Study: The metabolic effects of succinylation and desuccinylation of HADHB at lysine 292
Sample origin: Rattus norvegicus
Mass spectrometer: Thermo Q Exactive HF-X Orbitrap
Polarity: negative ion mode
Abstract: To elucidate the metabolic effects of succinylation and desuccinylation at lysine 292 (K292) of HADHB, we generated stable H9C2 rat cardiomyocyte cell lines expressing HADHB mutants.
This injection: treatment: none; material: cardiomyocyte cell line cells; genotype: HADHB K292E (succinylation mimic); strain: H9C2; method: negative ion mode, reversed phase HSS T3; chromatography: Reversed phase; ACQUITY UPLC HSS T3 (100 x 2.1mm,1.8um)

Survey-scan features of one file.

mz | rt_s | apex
115.0026 | 416 | 1.2e6
365.2665 | 416 | 9.2e5
109.0696 | 416 | 7.9e5
109.0736 | 416 | 7.5e5
301.2027 | 416 | 7.5e5
93.2602 | 416 | 7.5e5
95.0240 | 416 | 7.4e5
281.2112 | 416 | 7.1e5
271.2115 | 416 | 6.9e5
409.2723 | 416 | 6.6e5
438.2963 | 417 | 6.2e6
251.0597 | 417 | 2.7e6
307.1209 | 417 | 2.5e6
343.2850 | 417 | 1.6e6
174.0144 | 417 | 1.6e6
600.3262 | 417 | 1.5e6
819.6016 | 417 | 1.3e6
333.1700 | 417 | 1.0e6
194.9876 | 417 | 9.4e5
393.3364 | 417 | 8.8e5
352.8935 | 417 | 8.3e5
345.2435 | 417 | 6.6e5
275.1669 | 417 | 6.4e5
343.2063 | 417 | 4.6e6
297.2789 | 417 | 4.0e6
277.1445 | 417 | 2.8e6
331.0979 | 417 | 1.8e6
284.2218 | 417 | 1.5e6
510.9969 | 417 | 1.4e6
332.1646 | 417 | 1.2e6
230.1541 | 417 | 1.1e6
475.2876 | 417 | 6.9e5
743.5498 | 417 | 5.8e5
83.0242 | 418 | 4.8e6
371.0640 | 418 | 3.3e6
330.2640 | 418 | 2.2e6
306.2205 | 418 | 1.5e6
136.0506 | 418 | 1.3e6
337.1319 | 418 | 1.1e6
137.0345 | 418 | 6.6e5
173.0815 | 418 | 5.5e5
227.2008 | 418 | 5.3e5
151.0251 | 418 | 4.9e5
300.1993 | 419 | 4.1e6
244.9842 | 419 | 3.6e6
321.2425 | 419 | 1.7e6
275.1503 | 419 | 7.8e5
298.0474 | 419 | 6.8e5
434.2336 | 419 | 5.9e5
267.1431 | 420 | 1.3e6
411.1513 | 420 | 7.3e5
617.0828 | 420 | 5.5e5
329.2692 | 420 | 1.3e6
792.5563 | 420 | 7.5e5
251.1108 | 420 | 6.4e5
529.0264 | 420 | 6.4e5
211.1702 | 421 | 2.3e6
223.1700 | 421 | 2.2e6
466.2949 | 421 | 2.0e6
309.2785 | 421 | 1.9e6
325.3112 | 421 | 1.0e6
334.2053 | 421 | 6.7e5
197.0202 | 421 | 6.6e5
84.9896 | 421 | 5.9e5
211.1338 | 421 | 5.9e5
243.1953 | 422 | 2.8e6
432.2776 | 422 | 1.6e6
357.0771 | 422 | 8.9e5
295.2279 | 423 | 6.4e6
205.1594 | 423 | 4.5e6
225.0615 | 423 | 4.5e6
423.0727 | 423 | 2.7e6
280.9830 | 423 | 2.6e6
180.9889 | 423 | 2.0e6
133.0130 | 423 | 1.4e6
150.0075 | 423 | 1.2e6
316.9352 | 423 | 1.1e6
821.5315 | 423 | 1.1e6
387.0966 | 423 | 1.1e6
136.9633 | 423 | 9.9e5
151.0057 | 423 | 8.7e5
759.5174 | 423 | 6.8e5
357.3011 | 423 | 6.4e5
317.0873 | 423 | 5.9e5
79.9564 | 423 | 5.6e5
156.9435 | 423 | 3.1e6
107.9845 | 423 | 1.9e6
464.3146 | 423 | 1.6e6
259.1910 | 423 | 1.6e6
527.0265 | 423 | 1.5e6
144.9906 | 423 | 1.2e6
139.9435 | 423 | 1.0e6
350.2159 | 423 | 9.8e5
287.2231 | 423 | 8.6e5
351.1843 | 423 | 7.5e5
429.3036 | 423 | 7.4e5
230.9859 | 423 | 7.0e5
126.9037 | 423 | 6.9e5
201.9562 | 423 | 6.7e5
760.5296 | 423 | 6.1e5
157.0132 | 423 | 5.9e5
307.1581 | 423 | 5.8e5
301.1114 | 423 | 5.4e5
317.1786 | 423 | 5.3e5
190.9476 | 423 | 5.0e5
253.1265 | 424 | 5.9e6
319.1943 | 424 | 5.0e6
481.2554 | 424 | 2.7e6
745.5020 | 424 | 2.5e6
94.9798 | 424 | 2.2e6
160.9365 | 424 | 1.5e6
314.2512 | 424 | 9.3e5
511.3014 | 424 | 9.2e5
138.8890 | 424 | 9.1e5
411.0398 | 424 | 8.1e5
173.0814 | 424 | 7.2e5
283.1100 | 424 | 6.9e5
122.9748 | 424 | 6.8e5
353.2691 | 424 | 6.7e5
363.2211 | 424 | 6.6e5
305.1778 | 424 | 6.4e5
112.9981 | 424 | 5.9e5
235.1163 | 424 | 5.6e5
407.2561 | 424 | 4.9e5
372.3025 | 425 | 6.0e6
159.9381 | 425 | 5.9e6
132.8993 | 425 | 5.0e6
137.8909 | 425 | 3.7e6
409.3116 | 425 | 3.6e6
257.2111 | 425 | 2.3e6
771.5179 | 425 | 2.1e6
555.2720 | 425 | 2.1e6
103.0025 | 425 | 1.8e6
350.8966 | 425 | 1.6e6
528.2697 | 425 | 1.3e6
372.1598 | 425 | 1.1e6
360.2201 | 425 | 9.4e5
793.5029 | 425 | 8.4e5
601.0529 | 425 | 7.9e5
797.5261 | 425 | 7.7e5
348.2209 | 425 | 7.6e5
444.3135 | 425 | 6.1e5
391.2162 | 425 | 5.9e5
114.9482 | 425 | 5.7e5
131.0350 | 426 | 5.4e6
133.0507 | 426 | 5.0e6
92.0242 | 426 | 4.3e6
130.0400 | 426 | 4.0e6
157.0510 | 426 | 3.7e6
109.0395 | 426 | 3.4e6
132.0555 | 426 | 2.9e6
118.0397 | 426 | 2.7e6
120.0559 | 426 | 2.7e6
163.0615 | 426 | 2.7e6
186.0773 | 426 | 2.5e6
134.0348 | 426 | 2.4e6
171.0663 | 426 | 2.3e6
91.0293 | 426 | 1.7e6
124.0505 | 426 | 1.6e6
348.8993 | 426 | 1.1e6
143.0343 | 426 | 1.0e6
505.0484 | 426 | 8.4e5
390.2677 | 426 | 7.9e5
381.1403 | 426 | 6.9e5
173.0453 | 426 | 6.8e5
312.2010 | 426 | 5.9e5
333.2077 | 426 | 5.6e5
96.0080 | 426 | 5.0e5
361.1869 | 426 | 4.5e6
477.3419 | 426 | 2.9e6
135.9697 | 426 | 1.9e6
233.1031 | 426 | 1.5e6
323.1711 | 426 | 1.4e6
465.3401 | 426 | 1.2e6
413.0351 | 426 | 1.0e6
339.1409 | 426 | 9.8e5
289.1649 | 426 | 7.2e5
84.2959 | 426 | 6.7e5
182.0089 | 426 | 5.0e5
263.1645 | 427 | 3.6e6
555.3362 | 427 | 2.4e6
367.1969 | 427 | 9.4e5
127.0173 | 427 | 7.6e5
282.9948 | 427 | 6.2e5
307.1219 | 428 | 3.1e6
327.2535 | 428 | 2.8e6
353.1617 | 428 | 2.1e6
406.9486 | 428 | 9.0e5
372.9864 | 428 | 8.5e5
335.2364 | 428 | 7.9e5
433.0114 | 428 | 7.7e5
377.0783 | 428 | 7.4e5
357.2221 | 429 | 1.7e6
408.9449 | 429 | 6.8e5
413.1396 | 429 | 6.7e5
370.9907 | 429 | 5.3e5
225.1848 | 429 | 5.2e6
388.1536 | 429 | 1.6e6
411.2296 | 429 | 1.4e6
341.2698 | 429 | 1.3e6
418.2989 | 429 | 1.1e6
658.4945 | 429 | 1.0e6
657.4890 | 429 | 8.7e5
764.5214 | 429 | 8.2e5
379.0758 | 429 | 5.3e5
791.5512 | 429 | 5.1e5
719.4890 | 429 | 4.9e5
463.2806 | 429 | 4.9e5
415.2924 | 430 | 4.6e6
431.1505 | 430 | 4.1e6
760.6430 | 430 | 2.9e6
759.6416 | 430 | 2.7e6
416.2988 | 430 | 2.5e6
819.5143 | 430 | 1.9e6
426.3260 | 430 | 1.5e6
450.2997 | 430 | 1.4e6
417.2865 | 430 | 1.3e6
507.2726 | 430 | 1.3e6
378.3085 | 430 | 1.1e6
382.9041 | 430 | 1.1e6
384.9025 | 430 | 1.0e6
491.3406 | 430 | 6.6e5
437.2622 | 430 | 5.5e5
386.8987 | 430 | 5.5e5
817.5023 | 430 | 5.4e5
145.0505 | 431 | 5.5e6
131.0351 | 431 | 4.4e6
157.0508 | 431 | 2.0e6
573.0874 | 431 | 1.9e6
90.0086 | 431 | 1.8e6
342.2666 | 431 | 6.0e5
505.0545 | 431 | 5.9e5
380.9088 | 431 | 4.9e5
312.1712 | 432 | 5.7e6
299.2023 | 432 | 3.9e6
281.1220 | 432 | 1.6e6
371.2815 | 432 | 1.4e6
320.1978 | 432 | 9.5e5
333.2199 | 432 | 7.3e5
418.8633 | 432 | 6.9e5
559.0354 | 432 | 6.5e5
362.9600 | 432 | 6.5e5
275.2014 | 432 | 5.4e5
421.3081 | 432 | 5.3e5
398.9179 | 432 | 1.2e6
769.5010 | 432 | 8.8e5
237.1854 | 432 | 7.4e5
400.9133 | 432 | 6.5e5
295.1745 | 432 | 6.3e5
394.9237 | 432 | 5.1e5
396.9206 | 433 | 1.2e6
767.5466 | 433 | 6.4e5
251.1283 | 433 | 6.0e5
574.4830 | 434 | 1.8e6
484.2741 | 434 | 9.3e5
337.2138 | 434 | 8.1e5
599.4973 | 434 | 7.1e5
714.5115 | 434 | 5.0e5
297.2796 | 435 | 2.7e6
214.1902 | 435 | 2.0e6
311.2591 | 435 | 1.3e6
275.2187 | 435 | 7.5e5
433.1467 | 435 | 6.2e5
363.2400 | 435 | 5.1e5
353.2007 | 436 | 6.1e6
370.2789 | 436 | 5.6e6
572.4827 | 436 | 4.6e6
483.2737 | 436 | 2.9e6
449.0614 | 436 | 2.6e6
421.2248 | 436 | 2.5e6
271.2092 | 436 | 1.9e6
345.2088 | 436 | 1.8e6
90.0086 | 436 | 1.7e6
420.9648 | 436 | 1.3e6
432.1515 | 436 | 1.3e6
321.1731 | 436 | 1.1e6
509.0190 | 436 | 9.2e5
461.2882 | 436 | 8.6e5
432.8766 | 436 | 8.5e5
267.1954 | 436 | 8.2e5
387.0026 | 436 | 7.7e5
313.2758 | 436 | 7.7e5
450.0590 | 436 | 7.3e5
418.9687 | 436 | 7.1e5
369.3017 | 436 | 7.1e5
430.8822 | 436 | 6.6e5
108.0194 | 436 | 6.3e5
434.8746 | 436 | 6.0e5
389.0000 | 436 | 5.3e5
411.1495 | 436 | 4.9e5
83.0242 | 437 | 6.1e6
381.1963 | 437 | 4.0e6
417.1704 | 437 | 3.7e6
525.0518 | 437 | 2.1e6
363.1847 | 437 | 1.5e6
157.0510 | 437 | 1.5e6
596.5232 | 437 | 1.3e6
118.0398 | 437 | 1.3e6
536.5049 | 437 | 1.1e6
615.0972 | 437 | 9.8e5
764.5303 | 437 | 7.2e5
356.2817 | 437 | 7.1e5
360.9432 | 437 | 5.2e5
465.3041 | 438 | 3.6e6
397.2252 | 438 | 2.0e6
147.0667 | 438 | 1.2e6
422.9615 | 438 | 1.0e6
326.2133 | 438 | 5.5e5
371.2369 | 439 | 4.3e6
277.1818 | 439 | 1.4e6
417.1436 | 439 | 1.0e6
790.5483 | 439 | 8.9e5
337.2501 | 439 | 5.5e5
456.9217 | 439 | 4.9e5
313.2370 | 439 | 2.5e6
147.0838 | 439 | 2.3e6
410.9367 | 439 | 9.5e5
225.0071 | 440 | 5.9e6
369.1415 | 440 | 3.9e6
448.0619 | 440 | 3.5e6
339.2884 | 440 | 1.7e6
483.0401 | 440 | 1.4e6
507.0828 | 440 | 1.2e6
226.0066 | 440 | 9.9e5
387.2763 | 440 | 9.1e5
412.9326 | 440 | 7.4e5
441.2521 | 440 | 6.3e5
227.0043 | 440 | 6.2e5
414.9294 | 440 | 5.0e5
251.2007 | 441 | 2.7e6
312.2537 | 441 | 1.1e6
387.2319 | 441 | 9.0e5
277.2164 | 442 | 5.6e6
311.2938 | 442 | 4.9e6
556.3782 | 442 | 1.4e6
724.5305 | 442 | 1.2e6
409.3114 | 442 | 1.1e6
444.8972 | 442 | 5.1e5
480.3107 | 442 | 4.8e6
362.2357 | 442 | 3.0e6
149.0087 | 442 | 2.5e6
497.0908 | 442 | 2.5e6
335.1902 | 442 | 2.4e6
225.0615 | 442 | 1.6e6
669.1724 | 442 | 1.4e6
489.2766 | 442 | 1.2e6
166.0391 | 442 | 1.1e6
325.2735 | 442 | 9.4e5
167.0368 | 442 | 8.4e5
297.2256 | 442 | 6.3e5
426.2435 | 442 | 5.4e5
543.2925 | 443 | 1.7e6
353.1725 | 443 | 1.4e6
424.9534 | 443 | 7.8e5
334.2510 | 443 | 6.7e5
507.0268 | 443 | 6.5e5
434.9806 | 443 | 5.6e5
443.2483 | 443 | 4.9e5
285.2430 | 444 | 2.5e6
415.0336 | 444 | 8.7e5
413.2905 | 444 | 5.3e5
432.2777 | 444 | 5.0e5
393.3361 | 444 | 4.9e5
439.2593 | 444 | 4.9e5
585.0162 | 445 | 1.2e6
467.2128 | 445 | 9.4e5
361.2053 | 445 | 7.7e5
392.9877 | 445 | 5.8e5
527.0464 | 445 | 5.6e5
468.2158 | 445 | 5.0e5
601.0529 | 445 | 4.9e5
337.2052 | 445 | 4.3e6
388.2525 | 445 | 3.9e6
653.3015 | 445 | 3.0e6
459.4333 | 445 | 2.8e6
301.0161 | 445 | 2.3e6
289.2355 | 445 | 2.1e6
457.4209 | 445 | 1.9e6
375.0331 | 445 | 1.4e6
865.5004 | 445 | 1.0e6
378.2135 | 445 | 8.5e5
426.9479 | 445 | 8.2e5
349.2053 | 445 | 8.0e5
526.0496 | 445 | 8.0e5
333.2092 | 445 | 8.0e5
376.2516 | 445 | 7.1e5
460.9113 | 445 | 6.3e5
390.9899 | 445 | 6.1e5
275.2189 | 445 | 5.5e5
287.2226 | 445 | 5.5e5
458.9137 | 445 | 5.3e5
374.3001 | 445 | 4.9e5
671.2669 | 446 | 2.5e6
335.1698 | 446 | 2.0e6
771.5124 | 446 | 1.6e6
372.3027 | 446 | 1.4e6
281.2112 | 446 | 1.2e6
255.1968 | 446 | 7.9e5
326.2702 | 446 | 7.4e5
631.2098 | 446 | 5.8e5
